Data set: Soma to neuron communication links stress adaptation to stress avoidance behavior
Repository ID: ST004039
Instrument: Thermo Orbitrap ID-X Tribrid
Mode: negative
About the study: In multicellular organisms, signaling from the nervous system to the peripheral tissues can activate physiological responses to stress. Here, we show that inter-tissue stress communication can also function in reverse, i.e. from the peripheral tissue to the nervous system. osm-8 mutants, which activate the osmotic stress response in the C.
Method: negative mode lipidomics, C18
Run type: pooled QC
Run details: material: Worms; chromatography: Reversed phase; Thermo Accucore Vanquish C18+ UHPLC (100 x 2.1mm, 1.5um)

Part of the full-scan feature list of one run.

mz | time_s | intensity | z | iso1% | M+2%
810.5065 | 412 | 4.2e5 | 1 | 52 | 15
755.4647 | 412 | 3.1e5 | 1 | 47 | -
888.5954 | 412 | 1.2e5 | 1 | 50 | -
705.4494 | 412 | 9.1e4 | - | - | -
379.2825 | 412 | 5.7e4 | - | - | -
551.2704 | 412 | 4.7e4 | - | - | -
445.3530 | 414 | 2.2e5 | - | - | -
313.0782 | 415 | 1.1e5 | - | - | -
812.5349 | 415 | 5.0e4 | - | - | -
563.2349 | 417 | 4.1e5 | 1 | 31 | -
818.4988 | 417 | 8.7e4 | - | - | -
574.4507 | 417 | 7.1e4 | - | - | -
900.5952 | 417 | 5.6e4 | - | - | -
1024.5487 | 417 | 5.5e4 | 1 | 86 | -
776.5456 | 418 | 9.9e4 | - | - | -
587.4889 | 418 | 8.6e4 | - | - | -
549.2548 | 420 | 4.9e4 | - | - | -
477.3064 | 420 | 4.7e4 | - | - | -
864.4788 | 420 | 4.5e4 | - | - | -
775.4548 | 421 | 1.2e5 | - | - | -
645.2951 | 421 | 1.1e5 | 1 | 49 | -
863.5191 | 421 | 8.2e4 | - | - | -
559.2756 | 421 | 6.1e4 | - | - | -
395.1918 | 421 | 5.1e4 | - | - | -
836.4995 | 421 | 4.9e4 | - | - | -
427.3425 | 421 | 4.4e4 | - | - | -
942.5459 | 423 | 3.4e5 | 1 | 64 | 19
339.3264 | 423 | 1.5e5 | 1 | 27 | -
846.5279 | 423 | 1.3e5 | 1 | 49 | -
583.1888 | 423 | 9.7e4 | - | - | -
817.5011 | 423 | 7.1e4 | - | - | -
796.5125 | 424 | 1.9e5 | 1 | 40 | -
760.5124 | 424 | 1.5e5 | 1 | 48 | -
573.3277 | 424 | 5.7e4 | - | - | -
557.2597 | 424 | 4.3e4 | - | - | -
501.2338 | 426 | 8.2e4 | - | - | -
421.2438 | 426 | 6.5e4 | - | - | -
439.3424 | 426 | 4.4e4 | - | - | -
415.3425 | 429 | 1.7e5 | - | - | -
756.5169 | 429 | 1.1e5 | 1 | 47 | -
778.5021 | 429 | 9.8e4 | - | - | -
379.2826 | 429 | 9.4e4 | - | - | -
280.2361 | 429 | 5.9e4 | - | - | -
359.2435 | 429 | 4.6e4 | - | - | -
930.5461 | 431 | 8.2e4 | 1 | 63 | -
323.2952 | 431 | 7.5e4 | - | - | -
448.2265 | 431 | 5.0e4 | - | - | -
618.4767 | 432 | 3.0e5 | 1 | 39 | -
281.1756 | 432 | 5.3e4 | - | - | -
617.3172 | 432 | 5.3e4 | - | - | -
503.2133 | 434 | 1.3e5 | - | - | -
889.5340 | 434 | 9.0e4 | 1 | 88 | -
874.5594 | 434 | 7.8e4 | - | - | -
431.2645 | 434 | 6.1e4 | - | - | -
261.1705 | 434 | 5.9e4 | - | - | -
477.3065 | 434 | 5.2e4 | - | - | -
270.2518 | 434 | 4.9e4 | - | - | -
331.2124 | 434 | 4.7e4 | - | - | -
507.3661 | 435 | 2.8e5 | 1 | 27 | -
693.4493 | 435 | 2.4e5 | 1 | 44 | -
423.3839 | 435 | 2.1e5 | - | - | -
397.3318 | 435 | 1.2e5 | - | - | -
339.1809 | 435 | 7.8e4 | - | - | -
435.2594 | 435 | 6.6e4 | - | - | -
517.2288 | 435 | 6.4e4 | - | - | -
519.3170 | 435 | 6.0e4 | - | - | -
416.2366 | 435 | 5.4e4 | - | - | -
483.3687 | 435 | 4.7e4 | - | - | -
453.3944 | 435 | 4.4e4 | - | - | -
601.3228 | 435 | 4.4e4 | - | - | -
872.5435 | 437 | 1.3e5 | 1 | 52 | -
858.5849 | 437 | 1.2e5 | 1 | 58 | -
886.6161 | 437 | 6.8e4 | - | - | -
968.5619 | 438 | 3.6e5 | 1 | 63 | 23
779.4856 | 438 | 1.6e5 | - | - | -
368.3165 | 438 | 1.4e5 | - | - | -
300.1531 | 438 | 6.5e4 | - | - | -
886.5129 | 440 | 5.6e4 | - | - | -
786.5069 | 441 | 2.2e5 | 1 | 45 | -
855.5016 | 441 | 2.2e5 | 1 | 62 | -
862.5148 | 441 | 6.3e4 | - | - | -
583.1889 | 441 | 6.2e4 | - | - | -
1050.5645 | 441 | 4.5e4 | - | - | -
414.3586 | 443 | 1.0e5 | - | - | -
457.4259 | 444 | 1.9e5 | - | - | -
801.4702 | 444 | 7.5e4 | - | - | -
683.4283 | 444 | 5.2e4 | - | - | -
963.5195 | 446 | 9.9e4 | - | - | -
404.2002 | 446 | 4.9e4 | - | - | -
788.5361 | 446 | 4.6e4 | - | - | -
253.1807 | 446 | 4.6e4 | - | - | -
892.5307 | 447 | 1.9e5 | 1 | 34 | -
760.5126 | 447 | 1.2e5 | 1 | 32 | -
758.5332 | 447 | 1.1e5 | 1 | 47 | -
583.4574 | 447 | 6.3e4 | - | - | -
813.5043 | 447 | 5.3e4 | - | - | -
497.3842 | 447 | 4.4e4 | - | - | -
369.1551 | 449 | 7.6e4 | - | - | -
587.3069 | 450 | 5.3e4 | - | - | -
270.2154 | 450 | 5.0e4 | - | - | -
720.4601 | 452 | 2.1e5 | 1 | 46 | -
447.1867 | 452 | 5.2e4 | - | - | -
918.5464 | 453 | 1.7e5 | 1 | 63 | -
839.5527 | 453 | 1.1e5 | - | - | -
473.2744 | 453 | 8.8e4 | - | - | -
944.5616 | 453 | 5.3e4 | - | - | -
551.2708 | 453 | 4.8e4 | - | - | -
362.1898 | 453 | 4.7e4 | - | - | -
601.5047 | 455 | 1.3e5 | - | - | -
297.1705 | 455 | 8.3e4 | - | - | -
529.2650 | 455 | 6.7e4 | - | - | -
453.3581 | 455 | 4.3e4 | - | - | -
757.4804 | 456 | 3.2e5 | - | - | -
812.5219 | 456 | 1.7e5 | 1 | 50 | -
457.4257 | 456 | 8.8e4 | - | - | -
509.2599 | 456 | 4.7e4 | - | - | -
289.1655 | 458 | 8.4e4 | - | - | -
429.1761 | 458 | 6.9e4 | - | - | -
645.2947 | 458 | 6.5e4 | - | - | -
443.3010 | 458 | 6.0e4 | - | - | -
415.3061 | 458 | 5.5e4 | - | - | -
416.2004 | 458 | 5.0e4 | - | - | -
968.5617 | 460 | 2.7e5 | 1 | 66 | 19
872.5436 | 460 | 1.1e5 | 1 | 65 | -
910.5801 | 460 | 6.4e4 | - | - | -
267.1600 | 460 | 6.2e4 | - | - | -
409.3318 | 460 | 5.9e4 | - | - | -
258.1426 | 460 | 5.4e4 | - | - | -
886.6160 | 461 | 6.7e4 | - | - | -
889.5340 | 461 | 6.3e4 | - | - | -
477.3063 | 461 | 4.3e4 | - | - | -
475.2180 | 463 | 1.2e5 | - | - | -
763.4546 | 463 | 1.1e5 | - | - | -
290.1324 | 463 | 5.9e4 | - | - | -
764.4863 | 464 | 1.1e5 | - | - | -
758.5329 | 466 | 1.3e5 | 1 | 50 | -
780.5174 | 466 | 9.6e4 | - | - | -
711.4470 | 467 | 2.1e5 | 1 | 54 | -
748.5122 | 467 | 5.6e4 | - | - | -
790.5014 | 469 | 2.1e5 | 1 | 50 | -
912.5742 | 469 | 9.6e4 | 1 | 65 | -
814.5500 | 470 | 8.0e4 | - | - | -
707.4648 | 470 | 5.5e4 | - | - | -
455.3737 | 473 | 3.3e5 | 1 | 34 | -
575.3070 | 473 | 8.5e4 | - | - | -
865.5341 | 473 | 7.7e4 | 1 | 57 | -
437.2387 | 473 | 5.4e4 | - | - | -
257.2120 | 473 | 4.8e4 | - | - | -
402.2210 | 473 | 4.4e4 | - | - | -
543.2807 | 473 | 4.4e4 | - | - | -
786.5277 | 475 | 4.0e5 | 1 | 50 | -
719.4649 | 475 | 3.8e5 | 1 | 47 | -
850.5590 | 475 | 3.4e5 | 1 | 56 | 17
944.5614 | 475 | 3.3e5 | 1 | 61 | 17
733.4806 | 475 | 1.1e5 | - | - | -
573.2913 | 475 | 5.3e4 | - | - | -
461.2388 | 476 | 2.0e5 | - | - | -
253.1443 | 476 | 1.7e5 | - | - | -
737.4625 | 476 | 1.5e5 | 1 | 43 | -
869.5166 | 476 | 1.3e5 | 1 | 49 | -
325.2382 | 476 | 1.1e5 | - | - | -
501.3064 | 476 | 8.1e4 | - | - | -
577.3226 | 476 | 5.8e4 | - | - | -
253.1807 | 476 | 5.5e4 | - | - | -
483.3686 | 476 | 5.5e4 | - | - | -
557.2963 | 476 | 4.9e4 | - | - | -
485.3115 | 476 | 4.8e4 | - | - | -
479.2493 | 476 | 4.4e4 | - | - | -
848.5435 | 478 | 1.7e5 | 1 | 56 | -
762.5069 | 478 | 1.1e5 | 1 | 58 | -
561.2913 | 478 | 7.7e4 | - | - | -
866.5712 | 478 | 7.5e4 | - | - | -
537.4884 | 478 | 6.3e4 | - | - | -
499.2544 | 478 | 5.9e4 | - | - | -
471.2959 | 478 | 5.7e4 | - | - | -
838.5145 | 478 | 5.0e4 | - | - | -
746.4757 | 478 | 5.0e4 | - | - | -
383.3161 | 478 | 4.6e4 | - | - | -
812.5221 | 479 | 1.6e5 | 1 | 55 | -
403.2333 | 479 | 1.4e5 | - | - | -
507.4778 | 479 | 1.2e5 | - | - | -
862.5037 | 479 | 8.9e4 | 1 | 52 | -
875.5622 | 479 | 6.9e4 | - | - | -
395.3162 | 479 | 5.8e4 | - | - | -
416.2004 | 479 | 5.1e4 | - | - | -
381.3005 | 479 | 4.7e4 | - | - | -
664.2920 | 481 | 7.9e4 | - | - | -
499.3271 | 481 | 6.2e4 | - | - | -
353.3419 | 481 | 4.7e4 | - | - | -
545.3326 | 481 | 4.7e4 | - | - | -
603.3380 | 481 | 4.7e4 | - | - | -
696.4597 | 482 | 9.8e4 | - | - | -
485.2751 | 482 | 6.7e4 | - | - | -
420.2316 | 482 | 5.6e4 | - | - | -
457.3166 | 482 | 5.2e4 | - | - | -
405.2489 | 482 | 4.7e4 | - | - | -
794.4966 | 484 | 4.0e5 | 1 | 54 | -
442.3897 | 484 | 8.5e4 | - | - | -
375.2384 | 484 | 7.8e4 | - | - | -
462.2422 | 484 | 7.0e4 | - | - | -
756.5174 | 484 | 5.0e4 | - | - | -
323.1498 | 484 | 4.4e4 | - | - | -
340.2934 | 485 | 6.5e4 | - | - | -
789.5248 | 485 | 4.9e4 | - | - | -
471.3322 | 485 | 4.8e4 | - | - | -
774.5280 | 487 | 3.6e5 | 1 | 50 | -
439.3789 | 487 | 3.0e5 | 1 | 36 | -
906.5463 | 487 | 2.4e5 | 1 | 53 | -
810.5280 | 487 | 1.3e5 | 1 | 39 | -
533.2964 | 487 | 1.1e5 | - | - | -
295.1548 | 487 | 4.8e4 | - | - | -
734.4755 | 488 | 2.1e5 | 1 | 60 | -
371.1342 | 488 | 5.2e4 | - | - | -
274.1012 | 488 | 4.6e4 | - | - | -
784.4913 | 490 | 3.1e5 | 1 | 49 | -
393.2982 | 490 | 2.2e5 | - | - | -
684.4597 | 492 | 1.1e5 | - | - | -
763.5595 | 492 | 9.5e4 | - | - | -
334.1587 | 492 | 6.1e4 | - | - | -
455.3009 | 492 | 4.5e4 | - | - | -
894.5467 | 493 | 5.8e4 | - | - | -
301.0927 | 493 | 4.5e4 | - | - | -
777.4700 | 495 | 3.1e5 | 1 | 52 | -
517.2284 | 495 | 5.0e4 | - | - | -
261.1705 | 495 | 4.5e4 | - | - | -
439.4151 | 496 | 3.1e5 | 1 | 33 | -
821.5887 | 498 | 2.5e5 | 1 | 57 | -
722.4755 | 498 | 1.5e5 | 1 | 47 | -
920.5619 | 498 | 1.3e5 | 1 | 64 | -
314.0097 | 498 | 7.2e4 | - | - | -
933.5652 | 498 | 5.3e4 | - | - | -
882.5459 | 499 | 6.0e4 | - | - | -
769.5014 | 499 | 5.8e4 | - | - | -
759.5982 | 501 | 1.8e5 | 1 | 68 | -
778.5013 | 501 | 1.7e5 | 1 | 38 | -
672.4602 | 501 | 6.7e4 | - | - | -
710.4757 | 501 | 6.0e4 | - | - | -
759.4972 | 502 | 7.4e4 | - | - | -
781.5018 | 504 | 9.6e4 | - | - | -
531.2443 | 504 | 6.3e4 | - | - | -
337.2361 | 504 | 4.8e4 | - | - | -
707.4648 | 505 | 1.6e5 | - | - | -
876.5743 | 505 | 1.4e5 | 1 | 52 | -
695.4648 | 505 | 7.1e4 | - | - | -
301.2170 | 505 | 7.0e4 | - | - | -
782.3708 | 505 | 6.9e4 | - | - | -
891.5497 | 505 | 6.4e4 | - | - | -
476.2577 | 505 | 4.8e4 | - | - | -
577.2325 | 507 | 2.7e5 | 1 | 36 | -
637.2536 | 507 | 1.7e5 | 1 | 46 | -
443.3009 | 507 | 6.3e4 | - | - | -
684.4599 | 508 | 2.8e5 | 1 | 34 | -
970.5770 | 508 | 2.8e5 | 1 | 58 | 21
874.5587 | 508 | 1.1e5 | 1 | 56 | -
325.2746 | 508 | 6.6e4 | - | - | -
888.6319 | 508 | 6.0e4 | - | - | -
792.5175 | 508 | 5.9e4 | - | - | -
545.3326 | 508 | 5.3e4 | - | - | -
381.3006 | 508 | 4.6e4 | - | - | -
762.5279 | 510 | 3.0e5 | 1 | 46 | -
457.3166 | 510 | 4.8e4 | - | - | -
478.2371 | 510 | 4.8e4 | - | - | -
474.2857 | 510 | 4.5e4 | - | - | -
313.0782 | 511 | 3.1e5 | - | - | -
297.0469 | 511 | 1.3e5 | - | - | -
314.0773 | 511 | 8.1e4 | - | - | -
758.5327 | 513 | 1.3e5 | 1 | 41 | -
337.3109 | 513 | 5.8e4 | - | - | -
883.5310 | 514 | 1.5e5 | 1 | 57 | -
770.4964 | 514 | 8.1e4 | - | - | -
795.5167 | 514 | 6.9e4 | - | - | -
396.2175 | 514 | 6.8e4 | - | - | -
469.3893 | 514 | 5.2e4 | - | - | -
786.5066 | 516 | 7.7e4 | - | - | -
648.4449 | 516 | 7.4e4 | 1 | 49 | -
758.4982 | 517 | 5.3e4 | - | - | -
672.4600 | 519 | 1.7e5 | 1 | 44 | -
796.5122 | 519 | 1.4e5 | 1 | 43 | -
778.5016 | 519 | 9.8e4 | - | - | -
631.4363 | 519 | 9.1e4 | - | - | -
839.4399 | 520 | 1.4e5 | 1 | 57 | -
721.4802 | 520 | 1.0e5 | - | - | -
545.2600 | 520 | 6.5e4 | - | - | -
716.4861 | 520 | 5.1e4 | - | - | -
757.5015 | 522 | 9.6e4 | - | - | -
671.4650 | 522 | 5.3e4 | - | - | -
311.1134 | 522 | 4.9e4 | - | - | -
302.1689 | 523 | 4.9e4 | - | - | -
589.2862 | 523 | 4.7e4 | - | - | -
367.3577 | 525 | 7.9e4 | - | - | -
388.2054 | 525 | 5.2e4 | - | - | -
381.3005 | 525 | 4.3e4 | - | - | -
947.5805 | 527 | 5.9e4 | - | - | -
559.2756 | 527 | 5.5e4 | - | - | -
457.3165 | 527 | 5.2e4 | - | - | -
497.3842 | 527 | 4.3e4 | - | - | -
577.2325 | 528 | 3.2e5 | 1 | 39 | -
859.5326 | 528 | 1.1e5 | - | - | -
367.2849 | 528 | 8.2e4 | - | - | -
719.4858 | 528 | 8.0e4 | - | - | -
563.2706 | 528 | 4.6e4 | - | - | -
517.2285 | 528 | 4.6e4 | - | - | -
477.3063 | 528 | 4.4e4 | - | - | -
637.2536 | 530 | 2.5e5 | 1 | 47 | -
479.3736 | 530 | 1.2e5 | - | - | -
645.2950 | 530 | 8.0e4 | - | - | -
759.4959 | 530 | 7.7e4 | - | - | -
479.2492 | 530 | 4.3e4 | - | - | -
814.5380 | 531 | 2.7e5 | 1 | 44 | -
469.3530 | 531 | 6.4e4 | - | - | -
529.3014 | 531 | 6.4e4 | - | - | -
359.2435 | 531 | 6.4e4 | - | - | -
397.2591 | 531 | 5.5e4 | - | - | -
289.9924 | 531 | 4.7e4 | - | - | -
932.5618 | 533 | 2.4e5 | 1 | 68 | 18
469.3894 | 533 | 1.9e5 | - | - | -
836.5435 | 533 | 1.5e5 | 1 | 65 | -
776.5216 | 533 | 1.3e5 | 1 | 52 | -
764.5226 | 533 | 1.1e5 | 1 | 46 | -
745.5015 | 533 | 1.0e5 | - | - | -
603.3018 | 533 | 5.3e4 | - | - | -
453.3580 | 533 | 5.1e4 | - | - | -
747.5650 | 534 | 4.0e5 | 1 | 47 | -
473.3842 | 534 | 1.8e5 | 1 | 32 | -
822.5276 | 534 | 1.0e5 | - | - | -
853.5337 | 534 | 5.2e4 | - | - | -
543.3169 | 534 | 4.9e4 | - | - | -
760.5488 | 536 | 2.0e5 | 1 | 58 | -
416.0215 | 536 | 4.9e4 | - | - | -
605.3177 | 536 | 4.5e4 | - | - | -
469.3165 | 536 | 4.5e4 | - | - | -
339.2173 | 536 | 4.3e4 | - | - | -
726.5069 | 537 | 5.6e4 | - | - | -
722.4755 | 539 | 2.9e5 | 1 | 40 | -
750.5279 | 539 | 2.3e5 | 1 | 44 | -
870.5461 | 539 | 1.0e5 | - | - | -
563.2702 | 539 | 4.4e4 | - | - | -
862.5589 | 540 | 6.4e4 | - | - | -
808.5132 | 542 | 3.3e5 | 1 | 41 | -
709.4804 | 542 | 1.2e5 | - | - | -
779.4856 | 542 | 8.1e4 | - | - | -
341.1237 | 542 | 6.6e4 | - | - | -
671.4650 | 542 | 5.6e4 | - | - | -
334.1586 | 542 | 4.7e4 | - | - | -
404.2002 | 542 | 4.5e4 | - | - | -
746.4967 | 543 | 1.7e5 | 1 | 63 | -
784.5122 | 543 | 1.2e5 | 1 | 36 | -
660.4604 | 545 | 4.0e5 | 1 | 38 | -
807.5171 | 545 | 2.2e5 | - | - | -
499.3271 | 545 | 4.8e4 | - | - | -
721.4808 | 546 | 2.2e5 | - | - | -
908.5620 | 546 | 1.6e5 | 1 | 57 | -
321.1917 | 546 | 5.6e4 | - | - | -
920.5618 | 546 | 5.4e4 | - | - | -
780.5171 | 546 | 5.2e4 | - | - | -
288.1168 | 546 | 4.6e4 | - | - | -
513.2701 | 548 | 5.2e4 | - | - | -
408.3479 | 549 | 1.0e5 | - | - | -
790.5368 | 551 | 1.8e5 | 1 | 56 | -
896.5617 | 552 | 1.1e5 | 1 | 53 | -
742.5019 | 552 | 9.5e4 | - | - | -
411.3838 | 554 | 2.2e5 | 1 | 31 | -
772.5145 | 554 | 1.1e5 | - | - | -
705.4727 | 554 | 9.8e4 | 1 | 57 | -
965.5354 | 555 | 2.3e5 | 1 | 52 | -
768.5172 | 555 | 1.5e5 | 1 | 64 | -
784.5121 | 555 | 1.3e5 | 1 | 39 | -
469.2437 | 555 | 5.5e4 | - | - | -
345.1185 | 555 | 4.4e4 | - | - | -
375.1656 | 557 | 2.4e5 | - | - | -
735.4961 | 557 | 2.2e5 | - | - | -
796.5116 | 557 | 5.4e4 | - | - | -
314.0097 | 557 | 5.4e4 | - | - | -
395.1918 | 557 | 5.4e4 | - | - | -
551.2707 | 557 | 4.8e4 | - | - | -
686.4756 | 559 | 2.3e5 | 1 | 43 | -
771.5170 | 559 | 1.9e5 | - | - | -
407.3138 | 559 | 1.3e5 | - | - | -
632.5101 | 559 | 9.0e4 | - | - | -
637.2532 | 559 | 7.9e4 | - | - | -
742.5377 | 559 | 5.7e4 | - | - | -
284.1219 | 559 | 5.0e4 | - | - | -
367.1757 | 559 | 4.7e4 | - | - | -
589.3587 | 559 | 4.5e4 | - | - | -
439.3423 | 559 | 4.5e4 | - | - | -
543.3169 | 559 | 4.3e4 | - | - | -
615.5200 | 560 | 1.3e5 | - | - | -
645.4967 | 560 | 1.1e5 | - | - | -
469.3165 | 560 | 6.2e4 | - | - | -
425.3630 | 560 | 5.8e4 | - | - | -
780.5175 | 560 | 5.7e4 | - | - | -
281.1028 | 560 | 4.9e4 | - | - | -
972.5924 | 562 | 7.6e4 | - | - | -
411.2019 | 562 | 5.1e4 | - | - | -
290.1325 | 562 | 4.8e4 | - | - | -
853.5781 | 563 | 2.4e5 | 1 | 37 | -
822.5277 | 563 | 6.7e4 | - | - | -
435.1868 | 563 | 4.7e4 | - | - | -
513.3063 | 563 | 4.6e4 | - | - | -
762.5067 | 565 | 3.6e5 | 1 | 44 | -
